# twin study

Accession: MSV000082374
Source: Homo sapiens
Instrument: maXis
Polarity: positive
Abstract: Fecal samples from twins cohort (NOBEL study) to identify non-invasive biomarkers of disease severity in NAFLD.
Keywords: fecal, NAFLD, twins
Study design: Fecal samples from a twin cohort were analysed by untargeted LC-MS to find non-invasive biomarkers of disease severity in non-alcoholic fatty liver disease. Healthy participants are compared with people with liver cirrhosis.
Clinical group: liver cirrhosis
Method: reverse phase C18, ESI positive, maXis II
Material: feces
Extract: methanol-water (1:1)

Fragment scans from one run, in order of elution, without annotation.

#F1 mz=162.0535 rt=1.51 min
[89.0436, 5], [123.0017, 8], [131.9745, 5], [144.0421, 21], [154.0439, 12], [162.0546, 100]

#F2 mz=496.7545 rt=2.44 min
[85.0829, 16], [86.0948, 100], [120.0817, 39], [129.1016, 14], [136.0750, 30], [140.0707, 24], [150.0856, 16], [184.0665, 14], [199.1738, 22], [201.1240, 17], [215.1371, 19], [225.1342, 14], [273.1236, 16], [296.1967, 19], [316.1998, 15], [353.2665, 16], [384.0778, 17], [477.1868, 15]

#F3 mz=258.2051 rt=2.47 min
[92.0545, 22], [97.0688, 20], [114.0902, 16], [116.0727, 22], [119.0889, 13], [133.0835, 12], [141.0995, 13], [150.0987, 11], [166.1341, 11], [167.0695, 11], [203.1408, 12], [222.1862, 39], [230.1201, 20], [233.1082, 11], [239.1476, 18], [240.1959, 36], [243.1417, 12], [258.2081, 100]

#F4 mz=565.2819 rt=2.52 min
[86.0946, 6], [126.0889, 4], [129.1027, 4], [156.0815, 4], [169.0660, 4], [176.0725, 6], [179.0436, 4], [183.0630, 4], [194.1299, 4], [230.1097, 4], [233.1296, 4], [246.1197, 4], [262.1050, 4], [366.1996, 4], [379.2036, 5], [381.1951, 4], [563.3220, 8], [565.2806, 100]

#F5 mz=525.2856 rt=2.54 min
[86.0934, 12], [112.0785, 5], [120.0813, 9], [134.0566, 5], [136.0723, 9], [138.0906, 6], [150.0921, 6], [161.0605, 6], [178.0870, 6], [182.0811, 7], [200.1388, 5], [201.1293, 5], [312.1904, 10], [328.0639, 6], [329.1596, 6], [364.1378, 5], [403.2418, 5], [525.2866, 100]

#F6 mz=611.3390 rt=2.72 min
[86.0961, 7], [89.0581, 13], [133.0854, 24], [136.0770, 8], [142.0853, 7], [166.0837, 8], [178.0852, 7], [180.1040, 9], [285.1586, 16], [343.1658, 13], [344.1753, 24], [345.1792, 58], [346.1819, 11], [486.2610, 14], [608.3157, 27], [608.8263, 8], [609.3263, 27], [611.3363, 100]

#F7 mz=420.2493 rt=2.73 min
[86.0927, 12], [120.0776, 17], [124.0766, 17], [126.0887, 15], [147.0927, 13], [162.0878, 17], [166.0475, 15], [166.0987, 14], [168.0973, 20], [182.0787, 18], [186.1135, 13], [220.1324, 13], [232.1354, 13], [249.1604, 19], [279.1584, 17], [295.1603, 23], [418.2473, 23], [420.2521, 100]

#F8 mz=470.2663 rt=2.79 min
[126.0927, 4], [156.0755, 4], [166.0833, 11], [180.1006, 5], [184.1117, 4], [197.1074, 4], [211.1263, 7], [212.1324, 4], [227.1534, 3], [271.1421, 6], [285.1576, 13], [301.1548, 4], [344.1742, 11], [345.1805, 33], [346.1853, 5], [468.2517, 8], [468.3099, 8], [470.2660, 100]

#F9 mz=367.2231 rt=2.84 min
[93.0703, 5], [110.0575, 12], [110.0950, 7], [124.0720, 5], [126.0930, 13], [138.0921, 27], [140.1064, 10], [141.1271, 5], [180.0994, 6], [184.0967, 16], [184.1336, 100], [185.1358, 7], [196.0942, 9], [224.1271, 7], [225.1122, 6], [349.2114, 6], [350.2079, 4], [367.2183, 23]

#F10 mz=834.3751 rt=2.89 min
[120.0803, 5], [121.0856, 2], [126.0905, 3], [138.0911, 3], [180.1020, 100], [181.1057, 8], [303.1713, 2], [305.1869, 15], [530.1971, 12], [531.2048, 5]

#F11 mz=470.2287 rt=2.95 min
[138.0546, 10], [162.0879, 10], [198.0761, 12], [210.1179, 10], [211.1304, 11], [213.1390, 10], [227.1122, 10], [236.1044, 11], [253.1390, 11], [284.1230, 10], [285.1317, 10], [287.1394, 29], [302.1346, 13], [327.1350, 11], [345.1419, 100], [346.1473, 22], [347.1634, 18], [470.2273, 10]

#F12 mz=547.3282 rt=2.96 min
[197.1035, 8], [213.1383, 5], [223.1228, 9], [224.1329, 5], [225.1358, 12], [239.1531, 6], [271.1448, 7], [272.1514, 14], [297.1599, 14], [298.1672, 33], [299.1709, 10], [406.2094, 5], [420.2220, 7], [421.2353, 11], [422.2433, 20], [423.2484, 13], [545.3132, 33], [547.3280, 100]

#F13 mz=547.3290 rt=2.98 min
[198.1143, 5], [209.1092, 6], [223.1208, 5], [224.1272, 4], [225.1366, 4], [239.1558, 4], [271.1460, 9], [272.1523, 13], [273.1572, 6], [297.1604, 10], [298.1654, 18], [299.1702, 8], [420.2307, 7], [421.2356, 5], [422.2451, 16], [423.2506, 5], [545.3113, 27], [547.3281, 100]

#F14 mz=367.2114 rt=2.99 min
[110.0670, 13], [157.0845, 12], [161.1378, 13], [164.0697, 12], [167.0824, 14], [194.0833, 18], [197.1992, 17], [207.0560, 12], [211.0812, 13], [232.1496, 20], [238.0401, 15], [251.1185, 21], [267.1205, 17], [297.1311, 15], [346.1309, 13], [365.1335, 18], [365.1841, 22], [367.2078, 100]

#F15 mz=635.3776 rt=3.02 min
[211.1219, 7], [225.1367, 9], [271.1492, 7], [283.1417, 8], [289.1534, 8], [301.1534, 17], [329.1847, 100], [330.1888, 22], [343.1649, 21], [344.1710, 45], [345.1768, 8], [466.2257, 10], [468.2462, 46], [589.3032, 9], [591.3138, 10], [592.3156, 8], [593.3380, 61], [594.3514, 10]

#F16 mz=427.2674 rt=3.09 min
[93.0744, 10], [121.1009, 9], [142.0806, 9], [143.0861, 14], [149.0032, 8], [189.1290, 9], [241.0383, 10], [243.1452, 9], [260.1079, 8], [270.1426, 10], [294.1388, 11], [299.1732, 10], [303.1507, 8], [337.2350, 19], [351.6822, 12], [354.1884, 9], [366.0993, 9], [427.2672, 100]

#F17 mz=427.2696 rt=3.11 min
[81.0769, 73], [82.9110, 65], [86.0990, 60], [152.0708, 69], [162.0977, 71], [163.0994, 60], [167.0218, 60], [195.1133, 83], [203.0837, 63], [204.0895, 63], [268.0598, 63], [355.2686, 96], [363.2265, 69], [365.1731, 69], [368.0085, 65], [397.6881, 65], [406.3810, 65], [425.2101, 100]

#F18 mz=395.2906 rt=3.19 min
[87.0956, 16], [109.0996, 21], [111.0451, 17], [119.0843, 18], [123.0733, 17], [123.1150, 19], [147.0791, 20], [157.0999, 15], [174.1003, 16], [245.1935, 15], [272.2029, 16], [330.2432, 17], [359.2737, 16], [377.2777, 100], [378.2835, 43], [389.2167, 17], [393.2251, 22], [395.2928, 81]

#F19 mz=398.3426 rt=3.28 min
[98.0946, 2], [120.0955, 2], [128.0564, 2], [133.1038, 2], [146.1155, 2], [164.1489, 2], [165.1182, 2], [171.1165, 2], [184.1364, 2], [201.1839, 2], [206.0928, 2], [207.2000, 2], [228.0685, 2], [280.0987, 2], [295.1316, 2], [338.1177, 2], [382.3382, 2], [398.3427, 100]

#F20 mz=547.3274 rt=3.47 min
[147.0994, 9], [147.1183, 10], [162.1148, 8], [197.1151, 10], [211.1255, 12], [226.1423, 9], [227.1516, 10], [255.1470, 61], [256.1521, 41], [304.1412, 13], [317.1591, 9], [362.2248, 24], [404.2122, 9], [420.2490, 9], [422.2458, 90], [423.2413, 20], [545.3080, 23], [547.3317, 100]

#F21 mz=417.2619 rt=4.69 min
[121.1005, 10], [125.0093, 9], [133.1003, 8], [145.1027, 9], [147.1153, 10], [149.1340, 8], [161.1293, 9], [191.1035, 9], [217.1101, 12], [223.1769, 13], [233.0748, 11], [238.1652, 7], [247.1046, 11], [275.1743, 9], [315.2253, 9], [398.3423, 7], [415.3236, 11], [417.2613, 100]

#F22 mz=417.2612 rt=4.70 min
[106.0730, 8], [107.9472, 5], [123.1173, 6], [132.9561, 7], [147.1133, 7], [155.0862, 6], [158.1053, 5], [161.1136, 6], [202.0961, 5], [294.0804, 10], [297.1148, 6], [311.1150, 7], [314.2413, 8], [325.2610, 5], [356.2920, 5], [399.3304, 10], [400.2981, 7], [417.2655, 100]

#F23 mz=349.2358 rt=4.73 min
[84.0396, 12], [143.0432, 10], [206.1675, 11], [223.0824, 10], [228.0548, 17], [268.8914, 14], [270.9326, 6], [322.7682, 12], [333.0543, 7], [338.2259, 10], [341.1975, 11], [347.2415, 6], [349.2340, 100]

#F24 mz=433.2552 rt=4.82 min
[106.0507, 28], [116.0318, 14], [116.0468, 13], [145.0564, 20], [163.0747, 12], [173.1363, 12], [195.0941, 12], [243.1363, 12], [271.1622, 16], [280.2593, 12], [298.2687, 18], [320.1896, 13], [326.2714, 29], [345.1660, 100], [395.2816, 17], [396.2987, 12], [413.2957, 17], [433.2565, 17]

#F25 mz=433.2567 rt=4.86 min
[125.0218, 6], [182.0608, 10], [208.0803, 7], [221.0778, 10], [264.1321, 31], [293.1323, 16], [296.1295, 6], [305.1356, 5], [329.2058, 5], [331.2216, 17], [345.1682, 100], [346.1685, 12], [413.3072, 7], [415.2431, 16], [416.2557, 13], [431.2379, 31], [431.2844, 9], [433.2545, 53]

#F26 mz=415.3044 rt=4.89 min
[109.1025, 3], [117.0747, 5], [123.0817, 4], [135.0280, 5], [159.1379, 4], [164.9866, 3], [165.0900, 3], [169.0998, 4], [175.1483, 3], [217.2000, 4], [225.2232, 4], [247.1051, 4], [266.2451, 3], [266.2863, 5], [313.2112, 3], [400.1024, 4], [413.1783, 5], [415.3028, 100]

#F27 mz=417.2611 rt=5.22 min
[91.0528, 15], [108.0749, 11], [123.1134, 7], [135.0795, 8], [149.1296, 9], [163.1136, 8], [165.0901, 8], [189.1608, 8], [200.1502, 10], [217.1625, 8], [229.1504, 9], [277.1759, 10], [323.2577, 13], [357.2589, 11], [359.2955, 21], [381.3149, 20], [415.3210, 13], [417.2635, 100]

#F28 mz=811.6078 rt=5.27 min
[121.1017, 5], [161.1330, 9], [163.1494, 5], [181.1241, 5], [201.1622, 4], [217.1876, 4], [221.1528, 6], [243.2119, 5], [247.1707, 6], [261.1815, 11], [263.2014, 4], [275.1990, 5], [357.2786, 100], [358.2804, 23], [359.2897, 5], [375.2911, 5], [552.5389, 22], [553.5375, 6]

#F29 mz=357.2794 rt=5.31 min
[81.0666, 11], [95.0867, 11], [109.0963, 12], [122.1024, 11], [147.1227, 10], [161.1323, 14], [175.1435, 12], [177.1625, 18], [187.1555, 11], [199.1520, 12], [215.1780, 19], [216.1823, 10], [217.1940, 14], [229.1829, 12], [273.0595, 11], [275.2010, 13], [355.3515, 16], [357.2822, 100]

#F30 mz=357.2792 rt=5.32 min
[121.1009, 6], [135.1192, 9], [147.1118, 7], [149.1357, 6], [159.1178, 6], [195.1415, 7], [203.1817, 8], [207.1358, 6], [215.1785, 12], [249.1876, 7], [257.2294, 10], [261.1827, 10], [263.2047, 8], [265.2520, 7], [275.2050, 9], [339.2708, 12], [343.2717, 8], [357.2812, 100]

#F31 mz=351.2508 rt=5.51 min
[109.0606, 7], [123.0747, 8], [164.9526, 8], [179.1270, 9], [194.1600, 7], [269.1418, 6], [327.1876, 11], [349.2737, 24], [351.2492, 100]

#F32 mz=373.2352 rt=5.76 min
[121.0993, 14], [178.1354, 6], [290.7332, 9], [305.9651, 7], [309.9636, 5], [316.2759, 7], [317.0698, 9], [373.2357, 100]

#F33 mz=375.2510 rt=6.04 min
[123.0383, 2], [129.0738, 3], [130.9984, 2], [135.0689, 2], [145.0983, 2], [154.9445, 2], [228.9978, 3], [237.1174, 3], [243.0554, 3], [246.1507, 2], [261.0411, 2], [262.1148, 2], [272.0788, 2], [311.2595, 2], [317.1792, 3], [335.1898, 3], [337.1635, 2], [375.2501, 100]

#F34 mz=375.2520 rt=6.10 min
[81.0714, 18], [95.0767, 8], [97.1001, 12], [120.0825, 14], [127.0938, 17], [143.0803, 12], [147.0819, 13], [156.0959, 10], [166.0842, 11], [171.1011, 14], [173.0769, 9], [189.1519, 12], [223.1451, 9], [263.2530, 10], [281.2364, 10], [288.0640, 11], [307.2321, 12], [375.2469, 100]

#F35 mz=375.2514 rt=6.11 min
[118.9183, 11], [131.0857, 12], [147.1153, 8], [153.0617, 8], [166.0905, 7], [169.1086, 14], [187.1474, 9], [188.0584, 9], [207.1296, 9], [212.1479, 10], [213.1608, 12], [246.9621, 7], [257.1516, 8], [339.2783, 10], [340.2749, 8], [357.2756, 14], [358.2882, 8], [375.2505, 100]

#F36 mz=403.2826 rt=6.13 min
[109.0947, 8], [135.1377, 8], [155.0117, 5], [169.1028, 6], [174.9075, 7], [254.0533, 7], [265.2155, 5], [277.2824, 5], [330.2623, 7], [341.2502, 7], [383.3808, 9], [384.3617, 7], [395.6753, 3], [397.3406, 5], [401.2688, 48], [403.2832, 100]

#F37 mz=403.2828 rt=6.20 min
[85.0271, 5], [130.0302, 5], [135.0401, 6], [137.0634, 6], [274.1539, 5], [341.3588, 7], [359.2501, 5], [386.2609, 6], [401.2620, 54], [403.2775, 100]

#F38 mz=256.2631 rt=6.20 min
[119.0843, 11], [256.2618, 100]

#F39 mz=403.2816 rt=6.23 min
[74.9674, 10], [105.0709, 7], [116.9865, 15], [121.1015, 11], [124.0698, 10], [138.0882, 11], [175.1531, 10], [215.1194, 11], [231.1979, 9], [257.2274, 7], [278.2915, 9], [301.2531, 7], [355.3385, 9], [363.2140, 8], [392.2522, 9], [395.2902, 10], [401.2659, 64], [403.2856, 100]

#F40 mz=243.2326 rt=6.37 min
[81.0634, 69], [83.0838, 62], [85.0993, 67], [91.0903, 67], [93.0712, 82], [97.0991, 59], [103.0722, 74], [111.1082, 56], [121.0766, 56], [153.1230, 64], [157.1256, 67], [174.1262, 67], [183.1617, 56], [185.1534, 79], [187.1744, 74], [189.1750, 67], [206.1600, 67], [207.1375, 100]

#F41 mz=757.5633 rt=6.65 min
[125.0222, 5], [313.2762, 8], [321.2937, 2], [374.7699, 3], [377.2655, 84], [378.2726, 18], [401.2644, 13], [402.2813, 3], [403.2816, 100], [404.2807, 29], [405.2867, 5], [454.2997, 5]

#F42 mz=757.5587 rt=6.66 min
[113.0598, 2], [125.0189, 3], [313.2773, 6], [377.2654, 100], [378.2690, 21], [379.2745, 5], [401.2668, 21], [402.2661, 5], [403.2822, 88], [404.2847, 24], [405.3008, 3], [454.2919, 2]

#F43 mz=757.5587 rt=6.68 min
[113.0631, 2], [125.0186, 3], [313.2757, 7], [314.2716, 3], [339.2689, 2], [377.2670, 100], [378.2664, 29], [399.2109, 2], [399.2451, 7], [400.2503, 8], [401.2665, 17], [402.2753, 8], [403.2819, 85], [404.2857, 13], [454.2983, 3], [754.6178, 2], [755.5988, 4]

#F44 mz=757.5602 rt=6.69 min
[125.0180, 4], [196.1373, 3], [263.0335, 4], [313.2778, 5], [314.2773, 4], [377.2662, 100], [378.2689, 29], [379.2746, 5], [380.2878, 5], [399.2469, 12], [400.2564, 7], [400.2825, 5], [401.2642, 28], [403.2833, 97], [404.2829, 20], [405.2939, 5], [454.3035, 3], [754.5987, 3]

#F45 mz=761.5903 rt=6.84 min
[125.0208, 2], [378.2695, 3], [381.2990, 10], [382.3009, 2], [403.2826, 100], [404.2857, 23], [405.2890, 3]

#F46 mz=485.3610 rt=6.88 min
[85.0273, 7], [95.0795, 4], [101.0394, 4], [107.0848, 4], [133.0656, 5], [135.0796, 3], [152.0611, 3], [153.0882, 3], [155.0121, 2], [159.1115, 3], [162.0351, 2], [223.2442, 3], [315.2758, 3], [325.2354, 4], [482.4211, 6], [483.2587, 5], [483.3793, 28], [485.3611, 100]

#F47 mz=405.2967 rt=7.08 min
[123.0398, 3], [123.0991, 3], [125.0155, 4], [131.0059, 2], [133.0988, 3], [175.0623, 3], [194.0507, 3], [211.9333, 3], [248.9425, 3], [271.1040, 3], [343.1830, 2], [359.1902, 3], [367.8403, 3], [403.2820, 11], [405.2975, 100]

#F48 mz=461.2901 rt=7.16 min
[95.0822, 4], [107.0837, 6], [121.0987, 6], [133.0979, 5], [133.1167, 5], [137.0532, 5], [137.0964, 7], [165.0911, 14], [167.0695, 5], [194.0672, 6], [208.0654, 6], [278.1752, 4], [330.1665, 4], [401.1924, 4], [401.2710, 15], [415.3378, 4], [458.3150, 4], [461.2923, 100]

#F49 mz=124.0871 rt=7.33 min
[123.1160, 10], [124.0334, 12], [124.0873, 100]

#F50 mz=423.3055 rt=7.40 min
[81.0643, 5], [83.0846, 8], [119.0848, 7], [121.0973, 8], [123.1113, 8], [135.0812, 10], [139.1341, 5], [149.1227, 5], [165.1610, 8], [183.1189, 6], [187.1478, 8], [253.1331, 8], [284.2528, 9], [307.1534, 7], [423.3047, 100]

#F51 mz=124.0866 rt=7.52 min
[88.6289, 12], [124.0871, 100]

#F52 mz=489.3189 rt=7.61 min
[91.0596, 3], [94.0704, 2], [120.0807, 3], [135.1144, 2], [147.1194, 2], [149.1250, 2], [163.1043, 2], [181.1063, 3], [231.1335, 2], [287.2799, 3], [291.1237, 2], [307.1225, 3], [365.2350, 2], [429.2892, 13], [476.8058, 3], [486.4382, 3], [487.4825, 2], [489.3191, 100]

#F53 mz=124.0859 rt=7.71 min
[84.0443, 9], [124.0849, 100]

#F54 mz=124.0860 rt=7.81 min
[107.0613, 16], [124.0860, 100]

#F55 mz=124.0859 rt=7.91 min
[84.0456, 4], [124.0861, 100]

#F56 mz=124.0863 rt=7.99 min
[83.0596, 20], [124.0855, 100]

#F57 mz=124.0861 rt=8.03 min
[83.0591, 7], [124.0863, 100]

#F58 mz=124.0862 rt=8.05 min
[123.0917, 28], [123.9668, 6], [124.0864, 100], [124.2383, 6], [124.2922, 6]

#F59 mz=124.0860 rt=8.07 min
[83.0592, 12], [124.0875, 100]

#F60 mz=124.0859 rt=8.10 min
[123.0738, 5], [123.0912, 8], [123.9620, 10], [124.0331, 9], [124.0867, 100]

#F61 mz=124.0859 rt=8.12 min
[84.0434, 3], [124.0856, 100]

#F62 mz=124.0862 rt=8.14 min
[107.0585, 4], [124.0864, 100]

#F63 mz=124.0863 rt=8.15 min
[83.0624, 4], [124.0874, 100]

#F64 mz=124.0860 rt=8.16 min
[107.0585, 3], [124.0853, 100]

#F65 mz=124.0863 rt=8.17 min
[84.0238, 3], [124.0867, 100]

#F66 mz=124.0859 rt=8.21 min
[123.0555, 6], [123.0819, 7], [123.0892, 10], [123.9614, 11], [124.0359, 6], [124.0873, 100], [124.1149, 6]

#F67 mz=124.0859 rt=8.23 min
[83.0579, 12], [124.0866, 100]

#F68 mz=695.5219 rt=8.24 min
[84.0792, 2], [87.0456, 3], [213.1321, 3], [243.2121, 3], [313.2690, 3], [323.1376, 3], [337.2332, 15], [345.2885, 3], [395.2551, 7], [416.3296, 3], [435.2578, 2], [522.5231, 3], [541.9442, 3], [635.5077, 3], [687.8270, 3], [693.5300, 4], [693.5657, 7], [695.5222, 100]

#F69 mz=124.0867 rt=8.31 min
[107.0620, 3], [124.0873, 100]

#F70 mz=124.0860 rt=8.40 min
[106.0652, 2], [124.0867, 100]

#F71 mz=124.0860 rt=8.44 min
[83.0578, 6], [124.0861, 100]

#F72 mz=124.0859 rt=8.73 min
[107.0569, 3], [124.0867, 100]

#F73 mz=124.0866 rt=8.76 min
[107.0618, 6], [124.0874, 100]

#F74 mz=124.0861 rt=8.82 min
[83.0586, 8], [124.0854, 100]
